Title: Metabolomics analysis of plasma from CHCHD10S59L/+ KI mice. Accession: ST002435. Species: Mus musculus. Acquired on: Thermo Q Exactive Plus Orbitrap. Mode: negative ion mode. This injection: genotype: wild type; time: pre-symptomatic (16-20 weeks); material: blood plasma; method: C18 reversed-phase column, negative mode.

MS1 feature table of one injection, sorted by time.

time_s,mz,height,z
51,90.932,1.6e5,-
51,376.974,1.3e5,-
51,255.946,1.3e5,-
51,411.115,4.5e5,-
51,363.010,4.4e5,-
51,267.073,4.0e5,-
51,321.935,4.0e5,-
51,129.018,3.8e5,-
51,148.024,3.7e5,-
51,402.063,3.6e5,-
51,308.099,3.5e5,-
51,215.982,3.4e5,-
51,118.932,3.4e5,-
51,334.064,3.3e5,-
51,434.012,3.0e5,-
51,348.055,3.0e5,-
51,567.051,2.6e5,-
51,322.064,2.4e5,-
51,341.109,2.1e5,-
51,495.077,1.9e5,-
51,266.089,1.2e5,-
52,362.962,7.8e5,-
52,103.919,6.9e5,-
52,255.072,6.2e5,-
52,385.967,6.1e5,-
52,432.993,5.8e5,-
52,253.948,5.8e5,-
52,263.039,5.6e5,-
52,280.104,5.2e5,-
52,114.018,4.5e5,-
52,399.001,3.6e5,-
52,454.975,3.5e5,-
52,389.923,3.3e5,-
52,340.980,3.3e5,-
52,370.037,3.2e5,-
52,386.011,3.2e5,-
52,233.955,3.1e5,-
52,430.949,2.8e5,-
52,279.027,2.7e5,-
52,336.142,2.7e5,-
52,470.949,2.5e5,-
52,352.010,2.4e5,-
52,291.989,2.3e5,-
52,159.029,2.3e5,-
52,145.097,1.9e5,-
52,401.941,1.9e5,-
52,364.029,1.8e5,-
52,84.989,1.8e5,-
52,140.980,1.7e5,-
52,243.035,1.7e5,-
52,133.050,1.6e5,-
52,387.115,6.0e5,-
52,418.037,5.0e5,-
52,271.948,4.1e5,-
52,261.979,3.8e5,-
52,188.104,3.2e5,-
52,494.982,3.1e5,-
52,196.072,3.1e5,-
52,276.953,3.0e5,-
52,315.984,2.8e5,-
52,294.120,2.7e5,-
52,386.988,2.6e5,-
52,133.026,2.4e5,-
52,474.147,2.4e5,-
52,163.017,2.3e5,-
52,320.988,2.2e5,-
52,189.965,1.9e5,-
52,141.018,1.8e5,-
52,189.988,1.2e5,-
52,86.023,1.2e5,-
52,215.991,5.4e5,-
52,118.932,4.4e5,-
52,296.992,2.9e5,-
52,203.017,2.8e5,-
52,147.029,2.7e5,-
52,357.933,2.0e5,-
52,231.967,1.9e5,-
52,299.099,1.6e5,-
52,472.999,1.5e5,-
52,290.050,1.5e5,-
53,271.067,6.1e5,-
53,91.002,5.4e5,-
53,311.927,3.7e5,-
53,295.953,2.9e5,-
53,270.901,2.6e5,-
53,243.966,2.0e5,-
53,454.036,2.0e5,-
53,444.965,1.6e5,-
53,506.946,1.3e5,-
53,254.927,3.9e5,-
53,484.965,3.9e5,-
53,437.939,3.1e5,-
53,407.009,3.0e5,-
53,422.983,2.9e5,-
53,470.009,2.6e5,-
53,242.052,1.9e5,-
53,285.096,1.8e5,-
53,322.083,7.9e5,-
53,300.890,5.6e5,-
53,425.081,5.5e5,-
53,393.930,3.8e5,-
53,409.904,3.6e5,-
53,345.021,3.5e5,-
53,312.995,3.3e5,-
53,61.987,3.3e5,-
53,230.947,2.9e5,-
53,170.056,2.8e5,-
53,462.983,2.8e5,-
53,248.919,2.8e5,-
53,531.991,2.6e5,-
53,522.837,2.3e5,-
53,190.965,2.1e5,-
53,500.939,1.8e5,-
53,274.105,7.5e5,-
53,387.923,7.3e5,-
53,449.904,4.6e5,-
53,242.960,4.1e5,-
53,185.056,4.0e5,-
53,236.887,3.7e5,-
53,254.989,3.3e5,-
53,103.002,2.9e5,-
53,488.795,2.9e5,-
53,141.066,2.9e5,-
53,209.902,2.8e5,-
53,100.925,2.7e5,-
53,285.927,2.7e5,-
53,266.906,2.7e5,-
53,507.881,2.7e5,-
53,162.040,2.7e5,-
53,418.852,2.6e5,-
53,510.009,2.5e5,-
53,255.014,2.3e5,-
53,287.923,2.2e5,-
53,192.951,2.0e5,-
53,172.954,1.9e5,-
53,97.930,1.8e5,-
53,201.051,1.6e5,-
53,374.844,1.5e5,-
53,327.949,1.4e5,-
53,358.870,1.3e5,-
53,357.105,1.3e5,-
54,191.019,6.7e5,-
54,349.967,6.1e5,-
54,440.027,6.1e5,-
54,456.847,5.9e5,-
54,472.821,5.6e5,-
54,187.965,5.5e5,-
54,397.080,5.2e5,-
54,214.965,4.8e5,-
54,234.955,3.9e5,-
54,620.814,3.8e5,-
54,100.932,3.7e5,-
54,547.881,3.6e5,-
54,636.788,3.3e5,-
54,318.877,3.1e5,-
54,218.932,3.0e5,-
54,368.836,2.9e5,-
54,170.954,2.6e5,-
54,221.984,2.6e5,-
54,372.082,2.5e5,-
54,592.780,2.4e5,-
54,438.012,2.0e5,-
54,405.092,1.8e5,-
54,396.000,1.6e5,-
54,375.010,1.4e5,-
54,142.943,1.2e5,-
54,570.798,7.3e5,-
54,233.007,7.3e5,-
54,291.013,3.4e5,-
54,516.829,3.1e5,-
54,452.050,2.7e5,-
54,250.929,2.7e5,-
54,294.919,2.6e5,-
54,683.731,2.3e5,-
54,614.806,2.2e5,-
54,684.747,1.8e5,-
54,578.811,1.8e5,-
54,334.851,1.8e5,-
54,80.962,1.8e5,-
54,452.838,1.6e5,-
54,267.036,1.5e5,-
54,98.955,1.5e5,-
54,140.985,1.4e5,-
54,199.899,1.3e5,-
54,756.747,1.3e5,-
54,142.928,1.2e5,-
54,630.819,6.8e5,-
54,563.771,6.7e5,-
54,465.794,5.9e5,-
54,646.794,5.8e5,-
54,668.776,5.8e5,-
54,296.895,5.5e5,-
54,652.801,5.0e5,-
54,316.910,4.0e5,-
54,170.969,3.7e5,-
54,766.752,3.3e5,-
54,466.813,3.0e5,-
54,579.745,2.7e5,-
54,142.974,2.5e5,-
54,258.039,2.5e5,-
